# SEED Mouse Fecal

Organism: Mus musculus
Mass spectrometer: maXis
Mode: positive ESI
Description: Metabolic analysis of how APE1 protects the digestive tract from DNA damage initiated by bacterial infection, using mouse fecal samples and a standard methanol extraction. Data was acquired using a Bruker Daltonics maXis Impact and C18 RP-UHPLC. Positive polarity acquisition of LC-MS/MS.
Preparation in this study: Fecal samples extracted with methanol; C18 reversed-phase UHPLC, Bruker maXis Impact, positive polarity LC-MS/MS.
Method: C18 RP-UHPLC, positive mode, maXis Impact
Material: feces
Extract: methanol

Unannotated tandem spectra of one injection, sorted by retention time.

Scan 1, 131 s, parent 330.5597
162.054|100.0 163.057|12.6 200.002|7.7 202.017|14.2 208.059|10.5 220.027|8.5 238.040|8.3 246.006|25.6
264.017|23.8 282.028|19.9

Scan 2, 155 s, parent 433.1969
135.044|13.0 145.029|10.1 148.052|18.4 149.059|18.7 161.024|8.5 163.038|100.0 279.065|9.4 297.075|25.2
309.076|12.5 327.085|21.5

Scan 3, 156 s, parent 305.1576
86.096|13.3 98.095|8.6 120.080|10.1 129.101|7.8 144.098|11.0 145.098|7.1 147.115|7.1 170.098|10.8
180.100|9.4 305.158|100.0

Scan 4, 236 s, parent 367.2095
123.042|14.4 131.086|15.4 133.101|14.5 143.085|13.1 145.099|13.8 148.111|13.7 173.131|12.5 285.182|18.0
365.194|19.4 367.208|100.0

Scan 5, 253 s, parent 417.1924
195.097|15.5 206.117|5.8 239.178|6.3 294.136|6.4 295.143|100.0 296.149|6.8 301.212|9.2 317.209|13.7
319.225|26.6 335.218|11.5

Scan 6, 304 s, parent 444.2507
122.060|21.8 124.075|12.9 138.091|100.0 139.094|11.0 140.106|23.6 207.148|18.9 235.143|6.6 251.175|56.0
252.179|8.7 444.250|17.4

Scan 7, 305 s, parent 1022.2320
337.253|8.0 355.264|71.0 356.267|17.7 373.274|100.0 374.278|24.5 375.281|3.6 391.285|66.0 392.288|17.4
393.291|3.1 817.586|5.6

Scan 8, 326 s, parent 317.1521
121.089|10.5 124.075|11.4 138.091|8.6 180.102|100.0 181.105|12.0 204.033|26.9 206.051|14.9 222.044|32.5
224.060|11.4 240.053|18.0

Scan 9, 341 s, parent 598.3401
144.044|1.4 162.055|100.0 163.058|11.3 190.050|41.4 191.053|5.5 208.060|56.0 209.063|6.3 337.250|2.5
355.264|4.9 356.265|1.7

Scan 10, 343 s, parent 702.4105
116.069|4.2 229.157|3.0 287.175|12.5 288.180|3.7 311.220|5.9 333.182|100.0 334.185|23.4 446.266|4.6
474.260|13.2 587.348|4.8

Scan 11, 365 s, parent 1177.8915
339.269|5.8 357.280|100.0 358.283|26.0 359.286|3.3 375.290|17.3 376.294|4.7 393.301|2.0 767.586|2.4
785.596|12.3 786.599|6.9

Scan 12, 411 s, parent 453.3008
115.037|7.4 121.063|3.2 123.042|4.8 149.096|3.3 165.093|4.1 205.123|3.5 209.076|3.3 317.244|10.9
397.273|2.5 453.300|100.0

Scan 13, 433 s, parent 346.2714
317.181|6.3 346.270|100.0

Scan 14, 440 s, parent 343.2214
93.069|3.3 121.097|5.0 123.042|14.0 161.131|3.3 209.081|5.7 341.148|3.4 341.197|3.5 341.266|100.0
343.221|88.1

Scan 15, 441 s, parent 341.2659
95.083|6.2 107.087|6.0 109.102|5.2 137.098|5.4 165.051|4.5 181.083|6.1 183.063|7.0 193.085|6.7
209.082|9.6 341.265|100.0

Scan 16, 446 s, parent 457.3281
123.042|10.5 137.059|7.2 165.090|26.6 183.062|4.7 193.082|5.3 197.077|5.1 223.093|4.7 311.149|4.4
321.277|8.1 457.327|100.0

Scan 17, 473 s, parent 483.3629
115.035|22.6 123.040|16.2 165.052|9.9 177.086|9.0 181.081|15.7 197.079|33.0 295.152|8.7 481.274|16.9
481.360|34.1 483.368|100.0

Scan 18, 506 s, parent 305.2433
261.139|100.0

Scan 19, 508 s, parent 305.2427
303.153|100.0

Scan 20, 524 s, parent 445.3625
123.040|4.0 137.058|2.6 177.091|2.4 181.085|3.4 183.060|4.4 184.889|3.6 197.078|4.5 255.116|5.7
443.346|10.7 445.362|100.0

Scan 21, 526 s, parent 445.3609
123.039|10.9 137.055|4.3 181.081|13.4 183.059|5.4 197.075|8.1 251.122|9.2 255.116|9.1 443.220|5.3
443.342|13.5 445.361|100.0

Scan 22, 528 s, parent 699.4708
123.040|5.0 181.081|6.4 226.950|5.2 674.430|8.3 697.034|5.3 697.221|5.2 697.439|7.2 697.693|6.0
697.835|5.3 699.467|100.0

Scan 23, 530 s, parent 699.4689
123.041|10.2 137.053|8.8 197.075|12.3 209.079|5.7 226.948|10.6 253.098|7.5 385.181|5.7 697.255|6.2
697.440|11.2 699.470|100.0

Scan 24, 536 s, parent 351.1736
177.085|6.5 193.077|7.0 209.075|12.6 233.109|6.6 235.127|7.7 237.105|7.6 293.132|9.1 349.181|100.0
349.229|8.8 351.178|18.7

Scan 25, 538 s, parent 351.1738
123.079|5.9 163.069|10.2 165.049|7.8 235.128|8.0 277.141|5.8 291.227|7.6 293.135|10.0 295.151|5.9
349.180|100.0 351.172|12.0

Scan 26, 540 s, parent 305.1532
303.139|3.4 303.299|2.8 305.153|100.0

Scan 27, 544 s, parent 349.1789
179.070|3.6 181.080|3.4 237.110|4.7 289.135|3.7 291.116|4.6 291.221|3.6 347.180|6.3 347.214|4.5
347.246|3.5 349.179|100.0

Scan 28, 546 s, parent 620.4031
331.951|11.5 393.965|19.8 415.967|14.3 455.983|17.0 475.989|22.0 477.983|43.6 539.999|100.0 541.005|13.7
558.011|33.3 620.403|46.6

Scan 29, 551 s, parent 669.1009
123.043|6.3 195.097|4.8 221.108|4.4 226.948|4.3 237.107|5.1 253.096|4.3 311.290|4.1 329.153|4.3
667.402|5.3 669.102|100.0

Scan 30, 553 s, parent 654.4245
123.039|16.2 195.093|3.3 197.076|4.2 221.111|4.0 223.092|4.2 237.105|4.5 323.143|3.8 651.381|3.2
651.422|3.4 654.424|100.0
